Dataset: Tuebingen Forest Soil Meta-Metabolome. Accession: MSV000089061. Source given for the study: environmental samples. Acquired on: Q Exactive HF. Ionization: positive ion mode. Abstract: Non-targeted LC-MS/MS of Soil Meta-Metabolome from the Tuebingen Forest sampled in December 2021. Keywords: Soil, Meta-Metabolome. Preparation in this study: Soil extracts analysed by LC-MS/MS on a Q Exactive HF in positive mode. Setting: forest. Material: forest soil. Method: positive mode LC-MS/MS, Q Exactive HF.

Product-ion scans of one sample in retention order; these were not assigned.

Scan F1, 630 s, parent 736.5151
* 57.0706 = 12
* 74.0970 = 100
* 75.1003 = 4
* 253.1961 = 2
* 255.1736 = 3
* 330.2184 = 3
* 336.2086 = 3
* 387.2145 = 4
* 405.2246 = 18
* 406.2276 = 4

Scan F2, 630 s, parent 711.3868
* 57.0706 = 9
* 74.0970 = 73
* 79.0405 = 4
* 211.1481 = 6
* 253.1948 = 29
* 254.1977 = 5
* 269.1892 = 8
* 313.2158 = 6
* 352.2014 = 6
* 639.4044 = 5
* 680.4020 = 3
* 683.3909 = 18
* 684.3941 = 10
* 711.3859 = 100

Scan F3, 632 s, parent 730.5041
* 57.0706 = 12
* 74.0970 = 100
* 269.1530 = 9
* 401.2478 = 15
* 429.2421 = 9
* 461.2687 = 13
* 477.2998 = 23
* 478.3024 = 6
* 541.3304 = 6
* 583.3778 = 44
* 584.3812 = 18
* 658.4227 = 37
* 659.4256 = 19
* 663.3392 = 11

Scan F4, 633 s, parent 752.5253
* 57.0706 = 11
* 74.0970 = 100
* 75.1003 = 5
* 199.1116 = 82
* 200.1151 = 14
* 253.1954 = 4
* 255.1740 = 11
* 256.1774 = 2
* 269.1889 = 2
* 330.2183 = 12
* 331.2240 = 3
* 350.2240 = 3
* 680.4056 = 3

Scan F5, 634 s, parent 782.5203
* 57.0705 = 12
* 74.0970 = 100
* 75.1003 = 5
* 135.1168 = 3
* 211.1476 = 2
* 217.8031 = 4
* 253.1600 = 2
* 253.1944 = 16
* 254.1975 = 3
* 255.1745 = 2
* 313.2151 = 3

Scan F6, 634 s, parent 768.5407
* 57.0706 = 12
* 74.0970 = 100
* 75.1003 = 5
* 199.1115 = 5
* 211.1480 = 4
* 216.1144 = 3
* 253.1949 = 26
* 254.1985 = 5
* 255.1748 = 2
* 269.1899 = 3
* 299.2007 = 3
* 313.2158 = 6
* 330.2197 = 3
* 366.2193 = 2

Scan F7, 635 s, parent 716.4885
* 57.0705 = 13
* 74.0970 = 100
* 75.1003 = 5
* 89.0600 = 4
* 197.1324 = 3
* 211.1477 = 5
* 253.1948 = 26
* 254.1987 = 5
* 267.1746 = 4
* 269.1892 = 4
* 281.1892 = 4
* 313.1795 = 26
* 313.2159 = 4
* 314.1828 = 6

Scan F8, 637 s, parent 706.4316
* 57.0706 = 10
* 74.0970 = 100
* 75.1002 = 5
* 81.0703 = 2
* 107.0859 = 2
* 225.1631 = 2
* 253.1584 = 11
* 254.1618 = 3
* 271.1691 = 2
* 299.1638 = 2
* 299.2000 = 2
* 303.3405 = 2

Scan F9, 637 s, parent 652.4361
* 57.0706 = 12
* 74.0970 = 100
* 75.1002 = 4
* 199.1690 = 5
* 235.1112 = 7
* 250.1349 = 38
* 251.1388 = 8
* 252.1505 = 9
* 255.1747 = 8
* 256.1772 = 2
* 267.1743 = 4
* 269.1889 = 3
* 299.1990 = 3
* 330.2192 = 10

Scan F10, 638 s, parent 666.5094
* 57.0706 = 13
* 74.0971 = 100
* 75.1003 = 6
* 145.1009 = 4
* 217.9356 = 4
* 253.1955 = 3
* 264.1509 = 3
* 266.1667 = 2
* 297.1846 = 3
* 299.2006 = 18
* 300.2046 = 4
* 317.2084 = 5
* 357.2036 = 3

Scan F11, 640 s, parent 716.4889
* 57.0706 = 11
* 74.0971 = 100
* 75.1003 = 4
* 89.0602 = 3
* 253.1948 = 4
* 313.1433 = 25
* 314.1471 = 6
* 387.2142 = 24
* 388.2192 = 6
* 405.2245 = 19
* 406.2284 = 4
* 419.2190 = 3
* 461.2686 = 10
* 462.2746 = 3

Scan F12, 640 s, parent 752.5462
* 57.0706 = 12
* 74.0971 = 100
* 75.1003 = 6
* 149.0962 = 6
* 171.0804 = 4
* 213.1278 = 4
* 227.1432 = 18
* 228.1469 = 3
* 253.1950 = 4
* 269.1900 = 75
* 270.1934 = 17
* 297.1847 = 7
* 329.2110 = 33
* 330.2157 = 11

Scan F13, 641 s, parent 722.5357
* 57.0706 = 12
* 74.0970 = 100
* 75.1003 = 5
* 253.1954 = 5
* 271.2053 = 4
* 299.2003 = 15
* 300.2036 = 4
* 373.2353 = 10
* 374.2410 = 2

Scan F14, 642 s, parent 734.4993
* 57.0706 = 13
* 74.0970 = 100
* 75.1003 = 4
* 105.0701 = 2
* 253.1964 = 2
* 255.1753 = 2
* 303.3192 = 3
* 313.1790 = 2
* 332.1766 = 2
* 373.2355 = 4
* 387.2139 = 16
* 405.2250 = 4

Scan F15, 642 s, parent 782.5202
* 57.0705 = 13
* 74.0970 = 100
* 75.1002 = 5
* 95.0860 = 3
* 107.0858 = 3
* 219.7453 = 4
* 231.1368 = 3
* 273.2219 = 4
* 291.1592 = 29
* 292.1625 = 4
* 299.1652 = 7
* 317.1745 = 2
* 359.1858 = 2
* 395.2160 = 4

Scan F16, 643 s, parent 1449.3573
* 161.0341 = 5
* 161.0506 = 2
* 161.1451 = 4
* 285.0110 = 2
* 286.0112 = 1
* 287.0078 = 2
* 301.0601 = 2
* 303.3195 = 2
* 355.0694 = 2
* 359.0257 = 2
* 361.0282 = 2
* 1434.3552 = 2
* 1435.3530 = 1
* 1449.3579 = 100

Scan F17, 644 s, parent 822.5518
* 74.0970 = 100
* 75.1004 = 4
* 133.1011 = 4
* 267.1377 = 5
* 399.2304 = 3
* 427.2267 = 4
* 449.2315 = 4
* 493.2952 = 12
* 494.2971 = 4
* 581.3624 = 19
* 582.3663 = 8
* 674.4179 = 43
* 675.4215 = 20
* 676.4235 = 6

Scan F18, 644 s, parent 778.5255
* 57.0706 = 14
* 74.0970 = 100
* 217.7963 = 6
* 269.1531 = 6
* 401.2480 = 7
* 429.2410 = 6
* 461.2694 = 7
* 475.2840 = 11
* 477.3000 = 13
* 478.3024 = 5
* 583.3773 = 23
* 584.3798 = 10
* 658.4227 = 43
* 659.4243 = 22

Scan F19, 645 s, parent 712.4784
* 57.0706 = 12
* 69.0704 = 5
* 74.0970 = 100
* 75.1003 = 4
* 95.0859 = 3
* 129.9876 = 4
* 159.1167 = 3
* 211.1479 = 5
* 243.0656 = 7
* 253.1950 = 29
* 254.1979 = 8
* 269.1895 = 3
* 311.1270 = 5
* 313.2161 = 5

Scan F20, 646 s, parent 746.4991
* 57.0706 = 13
* 74.0970 = 100
* 75.1003 = 5
* 283.1690 = 6
* 299.1643 = 3
* 329.2112 = 4
* 431.2605 = 4
* 433.2015 = 5
* 448.2237 = 4
* 449.2318 = 16
* 450.2351 = 6
* 491.2790 = 31
* 492.2823 = 12
* 613.3892 = 4

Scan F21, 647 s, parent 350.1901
* 74.0970 = 4
* 80.9485 = 4
* 89.0603 = 1
* 90.9771 = 3
* 109.1010 = 1
* 121.1016 = 1
* 158.9642 = 1
* 280.1120 = 2
* 293.1196 = 22
* 294.1241 = 6
* 295.1289 = 1
* 350.1900 = 100

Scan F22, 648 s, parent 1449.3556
* 161.0343 = 4
* 161.1452 = 4
* 167.0559 = 2
* 285.0107 = 3
* 286.0099 = 2
* 287.0093 = 3
* 299.0635 = 2
* 303.3232 = 2
* 355.0707 = 2
* 357.0701 = 2
* 359.0304 = 2
* 360.0305 = 2
* 361.0277 = 2
* 1449.3584 = 100

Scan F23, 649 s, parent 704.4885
* 57.0706 = 9
* 74.0970 = 100
* 75.1003 = 5
* 165.0910 = 2
* 255.1743 = 13
* 256.1780 = 3
* 269.1897 = 3
* 330.2188 = 16
* 331.2227 = 4
* 346.2139 = 2

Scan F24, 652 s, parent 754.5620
* 57.0706 = 11
* 74.0971 = 100
* 75.1003 = 4
* 253.1951 = 16
* 254.1991 = 3
* 313.2168 = 3

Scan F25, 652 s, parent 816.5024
* 57.0706 = 14
* 74.0970 = 100
* 75.1004 = 3
* 191.1796 = 2
* 211.1475 = 3
* 217.7885 = 8
* 253.1951 = 14
* 254.1976 = 3
* 313.2148 = 3

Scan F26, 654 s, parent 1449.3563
* 161.0344 = 5
* 161.1451 = 4
* 167.0557 = 2
* 226.9531 = 2
* 285.0106 = 2
* 287.0086 = 2
* 299.0627 = 2
* 301.0609 = 2
* 303.3383 = 2
* 355.0714 = 2
* 357.0695 = 2
* 359.0280 = 2
* 361.0295 = 2
* 1449.3569 = 100

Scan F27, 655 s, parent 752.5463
* 57.0706 = 14
* 59.0496 = 4
* 74.0970 = 100
* 75.1002 = 5
* 89.0602 = 3
* 109.1013 = 2
* 191.1792 = 3
* 220.2242 = 3
* 220.2489 = 3
* 236.1499 = 4
* 253.1940 = 11
* 254.1997 = 3
* 313.2150 = 2

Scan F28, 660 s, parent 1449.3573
* 161.0340 = 4
* 161.1450 = 3
* 225.0434 = 2
* 285.0114 = 2
* 286.0116 = 2
* 287.0057 = 2
* 299.0638 = 2
* 300.0621 = 2
* 301.0576 = 2
* 355.0702 = 2
* 357.0683 = 2
* 358.0694 = 2
* 361.0289 = 3
* 1449.3573 = 100

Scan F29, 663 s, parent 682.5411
* 57.0706 = 11
* 73.0474 = 15
* 74.0970 = 100
* 75.1004 = 4
* 91.0580 = 13
* 167.0551 = 6
* 211.1482 = 4
* 225.0424 = 6
* 239.0961 = 6
* 253.1948 = 21
* 285.0105 = 5
* 313.2174 = 4
* 355.0685 = 4
* 359.0274 = 11

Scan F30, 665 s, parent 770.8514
* 57.0705 = 13
* 74.0971 = 100
* 75.1006 = 3
* 81.0706 = 4
* 90.9771 = 63
* 129.9876 = 6
* 158.9642 = 63
* 191.1787 = 4
* 226.9515 = 99
* 253.1961 = 5
* 265.9614 = 4
* 294.9366 = 4
* 349.3636 = 4
* 362.9248 = 7

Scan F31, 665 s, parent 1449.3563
* 161.0342 = 4
* 161.1452 = 4
* 167.0557 = 3
* 219.7456 = 3
* 285.0086 = 3
* 287.0060 = 3
* 299.0622 = 2
* 301.0618 = 3
* 355.0708 = 2
* 357.0687 = 2
* 358.0711 = 2
* 359.0301 = 2
* 361.0287 = 2
* 1449.3583 = 100

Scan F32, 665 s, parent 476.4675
* 57.0706 = 11
* 74.0970 = 100
* 75.1001 = 5
* 216.7740 = 13
* 303.3249 = 3

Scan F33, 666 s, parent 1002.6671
* 74.0970 = 50
* 255.1732 = 7
* 269.1534 = 11
* 401.2480 = 11
* 429.2411 = 9
* 461.2688 = 13
* 475.2852 = 10
* 477.3003 = 27
* 478.3033 = 7
* 583.3776 = 51
* 584.3820 = 22
* 658.4229 = 100
* 659.4260 = 47
* 660.4269 = 8

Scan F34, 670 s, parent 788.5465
* 57.0706 = 16
* 74.0970 = 100
* 75.1006 = 3
* 81.0704 = 2
* 90.9768 = 3
* 133.1011 = 3
* 149.0966 = 3
* 159.1172 = 3
* 191.1798 = 5
* 211.1483 = 6
* 253.1949 = 36
* 254.1988 = 7
* 313.2170 = 9
* 722.6294 = 2

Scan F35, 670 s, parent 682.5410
* 57.0706 = 13
* 74.0970 = 100
* 75.1003 = 4
* 211.1486 = 3
* 253.1949 = 22
* 254.1980 = 5
* 303.3298 = 2
* 313.2168 = 6

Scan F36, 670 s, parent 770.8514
* 57.0706 = 12
* 74.0971 = 68
* 75.1003 = 6
* 90.9771 = 69
* 129.9877 = 5
* 158.9641 = 59
* 226.9515 = 100
* 226.9773 = 5
* 227.9549 = 5
* 253.1940 = 4
* 294.9366 = 5
* 303.3104 = 5
* 303.3467 = 5
* 362.9268 = 11

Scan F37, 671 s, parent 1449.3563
* 161.0342 = 5
* 161.1451 = 4
* 167.0560 = 2
* 219.2162 = 3
* 226.9528 = 2
* 285.0088 = 3
* 286.0115 = 2
* 287.0097 = 2
* 299.0629 = 2
* 301.0622 = 2
* 357.0709 = 2
* 361.0276 = 2
* 362.0261 = 2
* 1449.3567 = 100

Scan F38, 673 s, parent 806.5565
* 57.0706 = 17
* 74.0971 = 100
* 269.1544 = 12
* 401.2489 = 19
* 429.2405 = 13
* 461.2679 = 17
* 477.3005 = 32
* 478.3021 = 11
* 501.3011 = 9
* 583.3784 = 62
* 584.3810 = 31
* 658.4229 = 87
* 659.4264 = 53
* 660.4294 = 11

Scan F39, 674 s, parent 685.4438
* 57.0706 = 4
* 74.0970 = 26
* 89.0601 = 2
* 216.7685 = 4
* 253.1946 = 5
* 335.1980 = 14
* 336.2011 = 4
* 373.2347 = 100
* 374.2379 = 27
* 375.2407 = 3

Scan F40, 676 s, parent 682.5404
* 57.0706 = 12
* 74.0970 = 100
* 75.1003 = 5
* 211.1482 = 3
* 253.1949 = 19
* 254.1980 = 5
* 313.2157 = 5
* 373.2347 = 21

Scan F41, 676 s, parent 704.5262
* 57.0706 = 11
* 74.0970 = 100
* 75.1004 = 4
* 90.9775 = 5
* 129.9877 = 3
* 158.9643 = 3
* 226.9510 = 4
* 253.1951 = 14
* 254.1989 = 2
* 313.2157 = 3
* 373.2339 = 5

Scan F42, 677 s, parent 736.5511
* 57.0706 = 12
* 74.0970 = 100
* 75.1003 = 5
* 211.1477 = 3
* 253.1949 = 25
* 254.1988 = 5
* 313.2158 = 6

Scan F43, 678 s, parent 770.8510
* 57.0706 = 6
* 74.0970 = 37
* 90.9771 = 68
* 95.0858 = 2
* 129.9877 = 5
* 158.9641 = 60
* 191.1801 = 3
* 226.9514 = 100
* 226.9773 = 4
* 227.9538 = 4
* 294.9396 = 4
* 303.3163 = 2
* 362.9261 = 7
* 373.2341 = 3

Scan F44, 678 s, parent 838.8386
* 74.0970 = 54
* 75.1004 = 2
* 90.9771 = 48
* 95.0862 = 2
* 129.9872 = 5
* 158.9641 = 48
* 226.9250 = 2
* 226.9513 = 100
* 226.9776 = 4
* 227.9535 = 3
* 265.9640 = 3
* 294.9383 = 8
* 362.9268 = 19
* 430.9141 = 6

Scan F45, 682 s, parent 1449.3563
* 161.0341 = 5
* 161.1450 = 4
* 167.0559 = 2
* 226.9520 = 5
* 286.0097 = 2
* 287.0070 = 3
* 299.0609 = 3
* 301.0596 = 2
* 355.0693 = 2
* 356.0690 = 2
* 357.0670 = 2
* 360.0280 = 2
* 361.0247 = 2
* 1449.3578 = 100

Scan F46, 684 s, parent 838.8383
* 74.0970 = 35
* 90.9771 = 48
* 129.9876 = 3
* 158.9641 = 47
* 226.9513 = 100
* 227.9543 = 5
* 294.9383 = 5
* 362.9262 = 18
* 430.9125 = 5

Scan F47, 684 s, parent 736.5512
* 57.0706 = 12
* 74.0970 = 100
* 75.1003 = 5
* 211.1482 = 2
* 253.1949 = 15
* 254.1985 = 4
* 313.2159 = 4

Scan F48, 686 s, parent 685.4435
* 74.0970 = 4
* 155.0852 = 3
* 159.1168 = 3
* 211.1481 = 5
* 253.1949 = 29
* 254.1984 = 6
* 313.2166 = 2
* 335.1979 = 15
* 336.2012 = 4
* 373.2346 = 100
* 374.2380 = 26
* 375.2408 = 3
* 685.4441 = 5

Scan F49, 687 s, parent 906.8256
* 74.0970 = 21
* 90.9771 = 45
* 129.9873 = 3
* 158.9642 = 53
* 217.0136 = 7
* 217.0410 = 7
* 226.9515 = 100
* 227.9550 = 4
* 265.9612 = 2
* 294.9388 = 6
* 303.3165 = 3
* 362.9266 = 21
* 430.9146 = 6

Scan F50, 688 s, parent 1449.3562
* 161.0339 = 5
* 161.1450 = 4
* 167.0551 = 2
* 226.9518 = 5
* 285.0083 = 2
* 287.0078 = 2
* 299.0617 = 2
* 301.0599 = 2
* 355.0672 = 2
* 357.0695 = 2
* 360.0281 = 2
* 361.0265 = 3
* 430.9148 = 2
* 1449.3583 = 100

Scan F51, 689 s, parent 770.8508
* 57.0706 = 3
* 74.0970 = 19
* 90.9771 = 64
* 129.9876 = 2
* 158.9641 = 59
* 226.9515 = 100
* 227.9548 = 4
* 294.9391 = 4
* 303.3164 = 3
* 362.9255 = 10
* 430.9082 = 2

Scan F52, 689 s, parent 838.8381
* 74.0970 = 29
* 90.9771 = 55
* 129.9871 = 3
* 158.9641 = 50
* 226.9514 = 100
* 226.9779 = 3
* 227.9538 = 3
* 294.9396 = 7
* 303.3308 = 2
* 362.9262 = 18
* 430.9125 = 5

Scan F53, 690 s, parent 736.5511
* 57.0706 = 12
* 74.0970 = 100
* 75.1004 = 5
* 253.1949 = 13
* 254.1976 = 3
* 313.2167 = 4

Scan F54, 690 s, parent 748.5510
* 57.0706 = 11
* 74.0970 = 100
* 75.1003 = 5
* 155.0858 = 2
* 159.1171 = 3
* 211.1484 = 5
* 253.1951 = 36
* 254.1984 = 8
* 303.3254 = 2
* 313.2161 = 9

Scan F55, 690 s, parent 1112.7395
* 217.1790 = 13
* 226.9514 = 12
* 255.1738 = 10
* 401.2471 = 13
* 429.2434 = 10
* 461.2690 = 12
* 475.2828 = 13
* 477.2989 = 26
* 478.3039 = 9
* 583.3771 = 57
* 584.3809 = 22
* 658.4229 = 100
* 659.4252 = 52
* 660.4302 = 10

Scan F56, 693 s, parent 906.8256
* 74.0970 = 17
* 90.9771 = 49
* 129.9875 = 3
* 158.9640 = 49
* 217.8511 = 3
* 217.8766 = 5
* 226.9514 = 100
* 227.9540 = 5
* 265.9618 = 3
* 294.9379 = 5
* 362.9264 = 20
* 430.9112 = 7

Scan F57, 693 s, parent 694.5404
* 57.0705 = 12
* 74.0970 = 100
* 75.1003 = 5
* 155.0854 = 4
* 191.1796 = 8
* 211.1483 = 10
* 217.8136 = 5
* 235.2054 = 10
* 253.1949 = 66
* 254.1986 = 14
* 291.2325 = 9
* 309.2407 = 3
* 313.2156 = 17
* 314.2191 = 5

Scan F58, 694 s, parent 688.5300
* 57.0705 = 11
* 74.0970 = 100
* 75.1004 = 5
* 89.0603 = 4
* 211.1489 = 3
* 216.8691 = 4
* 253.1949 = 19
* 254.1988 = 4
* 313.2156 = 7

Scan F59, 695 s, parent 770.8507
* 74.0971 = 12
* 90.9771 = 66
* 129.9870 = 2
* 158.9641 = 61
* 226.9514 = 100
* 227.9543 = 4
* 294.9375 = 4
* 362.9259 = 11

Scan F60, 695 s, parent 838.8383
* 74.0971 = 24
* 90.9772 = 53
* 129.9873 = 2
* 158.9641 = 53
* 226.9515 = 100
* 227.9536 = 5
* 265.9637 = 3
* 294.9391 = 6
* 362.9255 = 17
* 430.9158 = 5

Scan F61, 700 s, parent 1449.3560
* 158.9640 = 2
* 161.0342 = 5
* 161.1453 = 4
* 167.0559 = 2
* 226.9517 = 7
* 285.0075 = 2
* 287.0076 = 2
* 300.0620 = 2
* 301.0600 = 2
* 357.0676 = 2
* 361.0248 = 2
* 362.9279 = 2
* 430.9139 = 2
* 1449.3575 = 100

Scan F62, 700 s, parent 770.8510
* 74.0971 = 10
* 90.9771 = 68
* 129.9874 = 3
* 158.9641 = 61
* 159.9673 = 2
* 226.9515 = 100
* 227.9547 = 4
* 294.9376 = 4
* 303.3245 = 3
* 362.9259 = 10

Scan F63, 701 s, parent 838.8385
* 74.0970 = 18
* 90.9771 = 49
* 158.9641 = 50
* 226.9514 = 100
* 227.9543 = 4
* 294.9390 = 5
* 362.9263 = 18
* 430.9144 = 5

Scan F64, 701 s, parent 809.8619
* 57.0705 = 9
* 62.9825 = 11
* 74.0970 = 55
* 90.9771 = 70
* 129.9877 = 100
* 158.9641 = 56
* 197.9748 = 22
* 198.9565 = 5
* 216.8376 = 37
* 226.9515 = 80
* 265.9624 = 91
* 266.9649 = 5
* 303.3400 = 9
* 395.2182 = 24

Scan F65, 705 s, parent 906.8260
* 74.0970 = 11
* 90.9771 = 46
* 158.9641 = 50
* 217.0341 = 8
* 226.9515 = 100
* 227.9539 = 4
* 265.9609 = 3
* 294.9393 = 5
* 362.9261 = 22
* 430.9146 = 7

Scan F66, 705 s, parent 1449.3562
* 158.9642 = 3
* 161.0344 = 5
* 161.1453 = 4
* 167.0552 = 2
* 226.9516 = 9
* 285.0090 = 3
* 287.0084 = 2
* 299.0614 = 2
* 355.0682 = 2
* 357.0687 = 2
* 361.0269 = 2
* 362.9275 = 2
* 430.9134 = 3
* 1449.3575 = 100

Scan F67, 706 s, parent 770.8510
* 74.0970 = 7
* 90.9771 = 61
* 158.9640 = 55
* 226.9513 = 100
* 227.9551 = 3
* 294.9385 = 3
* 362.9264 = 10
* 430.9133 = 2

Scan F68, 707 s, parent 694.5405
* 57.0706 = 11
* 74.0970 = 100
* 75.1005 = 4
* 90.9769 = 3
* 159.1165 = 3
* 191.1790 = 4
* 211.1485 = 6
* 226.9509 = 2
* 235.2061 = 4
* 253.1951 = 34
* 254.1982 = 8
* 291.2322 = 5
* 313.2165 = 11
* 314.2185 = 2

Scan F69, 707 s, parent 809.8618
* 57.0705 = 8
* 62.9822 = 11
* 74.0971 = 49
* 90.9771 = 73
* 129.9878 = 100
* 158.9640 = 55
* 197.9755 = 17
* 217.7823 = 8
* 217.8073 = 17
* 226.9514 = 82
* 265.9623 = 92
* 266.9645 = 6
* 303.3221 = 6
* 362.9243 = 5

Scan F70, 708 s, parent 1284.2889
* 90.9773 = 13
* 129.9882 = 10
* 158.9645 = 17
* 226.9514 = 45
* 265.9622 = 28
* 285.0108 = 8
* 301.0601 = 5
* 355.0714 = 5
* 361.0256 = 5
* 362.9270 = 11
* 401.9375 = 7
* 430.9151 = 10
* 469.9259 = 8
* 1284.2893 = 100

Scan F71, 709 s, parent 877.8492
* 74.0970 = 100
* 75.1003 = 4
* 90.9771 = 66
* 129.9876 = 73
* 158.9641 = 51
* 197.9751 = 19
* 216.8843 = 36
* 226.9511 = 95
* 265.9624 = 97
* 266.9656 = 6
* 303.3196 = 8
* 362.9256 = 16
* 401.9366 = 9
* 469.9212 = 9

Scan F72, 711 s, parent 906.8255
* 74.0970 = 9
* 90.9771 = 46
* 158.9641 = 49
* 217.0355 = 6
* 226.9515 = 100
* 227.9548 = 3
* 265.9616 = 2
* 294.9381 = 7
* 362.9266 = 21
* 430.9135 = 8

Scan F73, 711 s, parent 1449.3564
* 158.9637 = 3
* 161.0342 = 5
* 161.1452 = 4
* 167.0551 = 2
* 226.9514 = 10
* 285.0094 = 2
* 287.0069 = 2
* 299.0614 = 2
* 357.0673 = 2
* 359.0255 = 2
* 361.0268 = 2
* 362.9263 = 3
* 430.9142 = 3
* 1449.3568 = 100

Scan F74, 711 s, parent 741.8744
* 57.0705 = 6
* 62.9824 = 10
* 74.0970 = 34
* 85.9984 = 4
* 90.9771 = 71
* 129.9877 = 100
* 158.9641 = 55
* 197.9749 = 25
* 223.8558 = 5
* 226.9278 = 6
* 226.9514 = 74
* 265.9624 = 89
* 266.9642 = 4
* 375.1757 = 4

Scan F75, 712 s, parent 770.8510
* 74.0970 = 7
* 90.9772 = 66
* 158.9641 = 61
* 226.9514 = 100
* 227.9544 = 4
* 294.9380 = 4
* 362.9259 = 9

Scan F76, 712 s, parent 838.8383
* 74.0970 = 15
* 90.9771 = 47
* 129.9873 = 2
* 158.9640 = 50
* 226.9514 = 100
* 227.9543 = 4
* 294.9386 = 5
* 362.9259 = 17
* 430.9119 = 5

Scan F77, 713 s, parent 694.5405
* 57.0705 = 15
* 74.0970 = 100
* 75.1003 = 6
* 90.9768 = 4
* 95.0858 = 2
* 158.9636 = 3
* 191.1790 = 2
* 211.1474 = 4
* 226.9511 = 3
* 253.1950 = 30
* 254.1986 = 7
* 303.3415 = 3
* 313.2157 = 9
* 314.2198 = 2

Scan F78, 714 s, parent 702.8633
* 74.0971 = 5
* 89.0602 = 6
* 90.9771 = 74
* 133.0861 = 2
* 158.9641 = 62
* 218.2617 = 2
* 226.9514 = 100
* 227.9546 = 5
* 294.9392 = 3
* 362.9255 = 6

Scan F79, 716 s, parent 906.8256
* 74.0971 = 8
* 90.9771 = 45
* 158.9641 = 49
* 217.8705 = 3
* 226.9514 = 100
* 227.9547 = 4
* 294.9396 = 4
* 362.9263 = 22
* 430.9148 = 8

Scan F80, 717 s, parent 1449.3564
* 158.9642 = 2
* 161.0344 = 5
* 161.1454 = 4
* 226.9512 = 10
* 285.0082 = 2
* 286.0088 = 2
* 287.0071 = 2
* 299.0618 = 2
* 355.0710 = 2
* 357.0687 = 2
* 361.0253 = 2
* 362.9260 = 3
* 430.9128 = 3
* 1449.3567 = 100

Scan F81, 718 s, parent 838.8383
* 74.0970 = 11
* 90.9771 = 46
* 158.9641 = 52
* 226.9514 = 100
* 227.9543 = 5
* 294.9389 = 5
* 362.9263 = 17
* 430.9140 = 6

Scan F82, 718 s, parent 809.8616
* 57.0705 = 7
* 62.9824 = 9
* 74.0970 = 39
* 90.9771 = 73
* 129.9877 = 92
* 158.9642 = 55
* 197.9751 = 24
* 216.8293 = 18
* 216.8558 = 18
* 226.9513 = 88
* 265.9621 = 100
* 266.9644 = 6
* 303.3186 = 9
* 362.9233 = 6

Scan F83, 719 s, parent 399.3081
* 62.9824 = 22
* 73.0291 = 3
* 74.0969 = 11
* 85.9981 = 6
* 90.9771 = 39
* 129.9877 = 100
* 130.9898 = 2
* 158.9640 = 8
* 197.9750 = 13
* 226.9491 = 2
* 265.9621 = 4
* 399.3090 = 43

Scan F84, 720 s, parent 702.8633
* 74.0969 = 3
* 89.0602 = 5
* 90.9771 = 73
* 129.9878 = 2
* 133.0856 = 3
* 158.9640 = 65
* 218.2647 = 3
* 226.9513 = 100
* 227.9548 = 4
* 294.9380 = 3
* 362.9268 = 6

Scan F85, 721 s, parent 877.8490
* 74.0970 = 77
* 75.1001 = 6
* 90.9771 = 64
* 129.9877 = 87
* 158.9641 = 48
* 162.7950 = 6
* 197.9750 = 23
* 219.1396 = 14
* 226.9516 = 90
* 265.9620 = 100
* 266.9652 = 9
* 362.9245 = 13
* 401.9345 = 12
* 519.9618 = 5

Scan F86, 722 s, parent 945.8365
* 74.0970 = 31
* 90.9772 = 60
* 95.0864 = 5
* 129.9877 = 56
* 158.9641 = 49
* 197.9753 = 15
* 226.9516 = 100
* 226.9771 = 4
* 265.9331 = 6
* 265.9626 = 88
* 266.9656 = 9
* 362.9261 = 14
* 401.9386 = 20
* 430.9141 = 5

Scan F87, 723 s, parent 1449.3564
* 158.9641 = 3
* 161.0343 = 5
* 161.1453 = 4
* 167.0549 = 1
* 226.9515 = 10
* 285.0083 = 2
* 287.0066 = 2
* 299.0614 = 1
* 301.0605 = 2
* 357.0673 = 2
* 360.0281 = 1
* 362.9267 = 3
* 430.9135 = 3
* 1449.3577 = 100

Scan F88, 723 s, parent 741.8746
* 57.0702 = 4
* 62.9822 = 9
* 74.0971 = 20
* 85.9979 = 4
* 90.9772 = 77
* 129.9877 = 98
* 130.9909 = 3
* 158.9640 = 50
* 197.9754 = 22
* 198.9559 = 4
* 226.9515 = 71
* 227.9544 = 5
* 265.9623 = 100
* 266.9643 = 7

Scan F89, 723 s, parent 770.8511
* 74.0971 = 3
* 90.9772 = 61
* 158.9642 = 59
* 226.9515 = 100
* 227.9552 = 4
* 294.9402 = 4
* 362.9261 = 9

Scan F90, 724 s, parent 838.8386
* 74.0970 = 13
* 90.9771 = 50
* 129.9876 = 2
* 158.9641 = 52
* 226.9514 = 100
* 227.9547 = 4
* 294.9389 = 5
* 362.9264 = 19
* 430.9143 = 6

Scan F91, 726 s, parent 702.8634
* 74.0972 = 3
* 89.0602 = 5
* 90.9772 = 72
* 133.0863 = 2
* 158.9641 = 63
* 226.9515 = 100
* 227.9548 = 5
* 294.9384 = 2
* 362.9267 = 6
